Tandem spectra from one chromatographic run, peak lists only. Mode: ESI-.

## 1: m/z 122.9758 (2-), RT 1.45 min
59.0897,"44" 79.9571,"568" 91.6510,"64" 94.9807,"567" 106.3770,"57" 110.2612,"52" 122.9757,"999" 128.9828,"56" 142.3849,"60"

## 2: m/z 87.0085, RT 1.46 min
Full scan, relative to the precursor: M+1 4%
50.3345,"936" 52.4897,"794" 53.8838,"825" 54.4942,"877" 55.1820,"999" 66.0273,"995"

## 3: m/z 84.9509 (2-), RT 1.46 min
52.5897,"17" 60.4201,"18" 72.5423,"21" 79.7250,"20" 84.9510,"999" 87.8716,"18" 93.8266,"19" 96.0554,"18" 99.8301,"19"

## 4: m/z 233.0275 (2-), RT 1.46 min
51.1165,"55" 54.3383,"74" 60.1090,"63" 60.9329,"65" 62.4619,"64" 62.9001,"59" 65.2029,"64" 69.8058,"62" 70.3578,"61" 72.5131,"69" 73.8482,"65" 91.6327,"94" 94.0209,"68" 100.6874,"68" 127.8170,"71" 146.1495,"76" 184.0562,"79" 206.6747,"76" 214.9956,"89" 230.3363,"89" 233.0279,"999" 254.3086,"102"

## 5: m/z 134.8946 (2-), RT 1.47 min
52.9824,"32" 54.4893,"34" 65.7600,"37" 71.8077,"33" 93.9997,"36" 117.3383,"39" 134.8948,"999" 154.8991,"45"

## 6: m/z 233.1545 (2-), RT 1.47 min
52.7896,"68" 58.6630,"60" 79.7401,"72" 87.2979,"72" 183.3824,"99" 183.5836,"103" 212.3324,"85" 233.1544,"999"

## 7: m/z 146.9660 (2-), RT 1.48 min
61.9878,"999"

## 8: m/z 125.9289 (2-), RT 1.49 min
52.3563,"18" 53.3046,"15" 62.4233,"18" 66.3888,"17" 75.0006,"21" 77.1364,"18" 78.6248,"19" 97.2153,"19" 102.7332,"22" 103.3926,"21" 113.3451,"22" 122.5353,"20" 125.9289,"999" 136.6593,"22" 139.3546,"24"

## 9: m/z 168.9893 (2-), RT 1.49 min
53.3721,"218" 56.6530,"190" 65.1936,"222" 70.1329,"225" 89.6987,"239" 123.8575,"250" 125.5141,"282" 168.9896,"999" 172.3348,"250" 175.7056,"286" 178.0201,"274" 179.0265,"286" 187.9114,"235"

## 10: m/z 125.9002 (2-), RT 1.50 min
52.3721,"13" 53.6259,"13" 54.7194,"14" 54.8880,"14" 56.6765,"14" 71.6956,"16" 87.6357,"19" 89.3009,"21" 91.6319,"27" 92.0353,"17" 95.6519,"19" 123.9196,"18" 125.8999,"999" 133.1640,"19"

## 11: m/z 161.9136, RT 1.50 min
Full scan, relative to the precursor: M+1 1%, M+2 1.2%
108.9115,"31" 115.9207,"999" 161.9140,"270"

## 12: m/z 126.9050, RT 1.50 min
51.9030,"26" 57.0873,"27" 88.1114,"33" 99.0335,"34" 103.9573,"28" 126.9051,"999"

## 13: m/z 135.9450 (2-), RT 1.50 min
80.9649,"727" 104.3601,"70" 105.9603,"249" 109.8170,"68" 109.9420,"966" 135.9451,"999"

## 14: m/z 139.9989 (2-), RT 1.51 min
51.5756,"131" 52.0686,"122" 60.3522,"140" 62.0836,"147" 63.8061,"122" 68.9978,"373" 85.8457,"181" 93.0787,"143" 97.9314,"228" 133.4429,"167" 139.9989,"999"

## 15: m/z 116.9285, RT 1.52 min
99.9258,"107" 116.9286,"999"

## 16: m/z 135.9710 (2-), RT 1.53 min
51.0062,"5" 51.9276,"5" 58.6803,"6" 60.0486,"5" 66.3413,"5" 68.0047,"5" 72.1419,"6" 79.9571,"11" 80.5732,"7" 80.9648,"69" 85.1943,"6" 91.6322,"7" 95.2890,"6" 102.4813,"6" 102.8829,"6" 105.9606,"16" 109.9420,"41" 118.9200,"7" 124.2239,"8" 130.5218,"6" 134.2729,"6" 135.9710,"999" 141.7126,"7" 145.1096,"6" 154.2242,"8"

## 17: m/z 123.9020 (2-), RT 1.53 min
54.1443,"7" 54.5636,"9" 56.9688,"8" 59.0455,"7" 59.6402,"7" 63.2097,"8" 67.2494,"8" 68.9673,"9" 68.9746,"8" 73.7667,"9" 74.6508,"8" 77.6980,"10" 80.2505,"8" 96.4998,"9" 110.1092,"10" 123.9021,"999" 135.6180,"11"

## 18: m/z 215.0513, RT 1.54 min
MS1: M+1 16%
53.9293,"25" 55.8936,"34" 58.8979,"25" 197.1831,"33" 215.0515,"999"

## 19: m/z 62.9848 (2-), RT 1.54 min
50.8981,"5" 52.6933,"5" 54.2372,"5" 62.9849,"999" 74.7684,"6"

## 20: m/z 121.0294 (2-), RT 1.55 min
58.2249,"56" 69.3132,"57" 75.4486,"54" 84.4820,"61" 105.5543,"69" 118.3367,"60" 121.0295,"999" 131.4352,"62"

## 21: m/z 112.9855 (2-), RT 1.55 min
55.5720,"98" 61.9751,"110" 62.0533,"90" 66.7026,"90" 68.0322,"92" 68.9953,"999" 82.9215,"100" 86.5730,"116" 88.1012,"100" 95.9524,"136" 106.5866,"99" 110.7157,"107"

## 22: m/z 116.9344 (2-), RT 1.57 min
99.9258,"511" 116.9344,"999"

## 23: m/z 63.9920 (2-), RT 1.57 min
63.9620,"6" 63.9921,"999"

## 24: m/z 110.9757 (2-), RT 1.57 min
51.5352,"6" 59.0691,"5" 59.9038,"6" 64.8535,"6" 68.6572,"8" 69.3940,"6" 70.1948,"7" 79.9571,"61" 86.3890,"7" 95.2785,"8" 95.6407,"6" 95.9344,"11" 95.9522,"9" 100.8330,"9" 110.9758,"999" 125.5009,"10"

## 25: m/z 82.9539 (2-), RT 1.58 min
52.3091,"8" 55.7046,"7" 60.6715,"7" 61.3767,"7" 64.0030,"7" 66.8141,"7" 66.9587,"39" 69.3926,"7" 69.4593,"8" 76.1374,"9" 76.5768,"8" 80.8180,"8" 82.9539,"999" 101.8886,"7"

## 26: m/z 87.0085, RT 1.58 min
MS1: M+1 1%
59.4706,"835" 62.3600,"746" 64.0614,"999" 70.4587,"827" 72.9775,"775" 75.2816,"776"

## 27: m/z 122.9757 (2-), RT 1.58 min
52.7384,"53" 64.5928,"46" 64.9584,"51" 67.9687,"53" 74.1991,"50" 77.2172,"67" 77.4242,"50" 79.9570,"564" 81.5792,"57" 88.1133,"60" 93.5698,"49" 94.9808,"515" 95.2807,"58" 95.6237,"51" 122.9758,"999"

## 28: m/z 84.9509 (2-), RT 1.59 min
51.3742,"24" 55.1543,"22" 55.9464,"22" 58.2753,"26" 68.9557,"30" 75.0169,"24" 84.9510,"999" 87.3161,"26" 98.3038,"27" 99.3184,"25"

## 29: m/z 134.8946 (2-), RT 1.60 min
50.0245,"29" 51.2463,"26" 55.3552,"27" 63.8617,"26" 64.3783,"30" 70.2162,"29" 72.5780,"30" 87.8569,"32" 101.6973,"30" 111.8142,"32" 121.7128,"32" 134.8947,"999" 136.9615,"32" 141.8792,"33"

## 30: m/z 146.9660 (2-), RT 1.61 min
61.9878,"999"

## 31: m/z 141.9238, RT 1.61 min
55.0521,"64" 99.9258,"999" 109.9339,"849" 125.0091,"64" 141.9238,"476"

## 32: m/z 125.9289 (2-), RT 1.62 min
50.2431,"20" 68.4359,"21" 75.2678,"25" 85.8656,"21" 118.3697,"23" 125.9289,"999" 135.1724,"26" 137.8339,"27" 143.8592,"23"

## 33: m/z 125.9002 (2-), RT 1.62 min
52.8671,"17" 53.8388,"16" 54.4171,"19" 55.8609,"16" 62.0531,"22" 62.7300,"21" 68.6664,"18" 73.9428,"17" 79.1466,"21" 91.6332,"32" 96.8088,"19" 98.1631,"19" 106.5511,"21" 111.6333,"19" 116.4548,"21" 120.9360,"20" 125.8998,"999" 140.0728,"19" 141.9363,"20"

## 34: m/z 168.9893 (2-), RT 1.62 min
51.5347,"107" 56.0027,"93" 58.6860,"91" 68.4500,"88" 69.0531,"87" 72.3605,"94" 76.1767,"105" 76.6116,"125" 83.7993,"120" 91.6329,"126" 94.7409,"95" 95.7793,"96" 96.4094,"96" 102.7830,"101" 136.9745,"119" 143.7618,"109" 168.9896,"999"

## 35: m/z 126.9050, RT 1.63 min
92.9247,"25" 98.1224,"24" 126.9051,"999"

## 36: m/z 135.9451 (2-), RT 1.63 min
50.1928,"79" 53.9406,"78" 72.9192,"70" 78.6673,"70" 79.9570,"100" 80.9649,"884" 81.5797,"71" 91.6316,"172" 91.6343,"175" 105.9605,"291" 109.9421,"823" 135.9452,"999" 147.8711,"71"

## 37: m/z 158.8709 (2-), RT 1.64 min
51.1232,"50" 55.1930,"57" 56.9770,"46" 59.4896,"44" 63.4917,"58" 64.9939,"67" 70.9972,"50" 75.8235,"54" 77.8035,"75" 85.2050,"60" 95.9265,"60" 109.1090,"59" 119.1336,"59" 123.9021,"999" 154.4845,"60"

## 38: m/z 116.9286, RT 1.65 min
73.0291,"5" 99.9258,"114" 116.9286,"999"

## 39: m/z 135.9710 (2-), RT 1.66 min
51.9967,"6" 52.3766,"6" 54.3999,"7" 58.7017,"7" 60.2632,"6" 61.7993,"6" 61.8010,"6" 63.8550,"6" 77.6571,"8" 78.2526,"7" 79.9571,"11" 80.9649,"68" 88.7935,"7" 90.7889,"7" 105.9604,"19" 107.0225,"7" 109.9420,"57" 120.4255,"7" 128.2807,"7" 135.9710,"999" 145.2098,"8"

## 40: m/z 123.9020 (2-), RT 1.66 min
50.9261,"9" 59.6491,"9" 63.7435,"10" 67.1083,"11" 81.7713,"11" 91.0171,"10" 98.1198,"10" 98.7333,"10" 104.3469,"12" 104.4233,"10" 119.5897,"12" 123.9021,"999"

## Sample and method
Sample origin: Mus musculus
MS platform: Thermo Exactive Plus Orbitrap
Sample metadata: genotype: wild type; method: HILIC, negative mode; treatment: cystine starvation plus LPS; time: 9 h; material: bone marrow-derived macrophages; chromatography: HILIC; XBridge BEH Amide (150 x 2.1mm, 2.5um)
Data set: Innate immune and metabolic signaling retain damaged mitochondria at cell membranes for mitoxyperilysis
